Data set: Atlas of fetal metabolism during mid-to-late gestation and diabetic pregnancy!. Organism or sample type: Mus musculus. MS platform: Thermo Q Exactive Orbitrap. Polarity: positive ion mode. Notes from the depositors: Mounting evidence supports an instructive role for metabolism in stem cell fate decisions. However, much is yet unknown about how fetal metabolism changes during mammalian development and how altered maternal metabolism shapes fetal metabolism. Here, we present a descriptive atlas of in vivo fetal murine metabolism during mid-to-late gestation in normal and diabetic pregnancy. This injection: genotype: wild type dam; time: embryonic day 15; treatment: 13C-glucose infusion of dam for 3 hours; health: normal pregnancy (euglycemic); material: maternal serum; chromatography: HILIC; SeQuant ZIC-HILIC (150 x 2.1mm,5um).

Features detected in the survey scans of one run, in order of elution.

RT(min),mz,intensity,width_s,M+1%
22.89,212.130,4.1e4,40,-
22.89,169.133,3.8e4,71,-
22.89,220.132,3.7e4,37,-
22.89,202.122,2.8e4,26,-
22.89,311.944,1.5e4,78,-
22.89,423.248,1.4e4,47,-
22.89,616.174,1.3e4,96,-
22.89,212.052,1.3e4,63,-
22.89,221.016,1.1e4,87,-
22.89,215.016,1.1e4,109,-
22.89,541.041,9.5e3,63,-
22.89,181.169,9.4e3,16,-
22.89,433.354,9.3e3,57,-
22.89,316.283,9.3e3,50,-
22.89,335.156,9.2e3,67,-
22.89,257.221,9.1e3,60,-
22.89,280.983,8.7e3,87,-
22.89,140.959,8.3e3,47,-
22.89,412.887,8.1e3,40,-
22.89,154.122,7.5e3,68,-
22.89,299.257,7.5e3,27,-
22.95,274.273,1.6e5,27,17
22.95,143.039,1.5e5,368,-
22.95,246.242,9.4e4,23,15
22.95,370.981,2.6e4,63,-
22.95,195.185,1.0e4,27,-
22.95,226.159,7.9e3,58,-
22.95,102.013,7.9e3,20,-
22.95,399.889,6.9e3,85,-
22.95,334.911,6.6e3,137,-
23.00,218.211,3.8e4,23,-
23.00,212.175,3.6e4,81,-
23.00,171.088,8.9e3,63,-
23.00,139.123,8.7e3,26,-
23.11,138.066,1.5e4,86,-
23.11,293.097,9.4e3,44,-
23.11,321.913,5.4e3,66,-
23.16,315.079,3.9e4,47,-
23.16,315.157,2.8e4,61,-
23.16,194.175,5.1e3,23,-
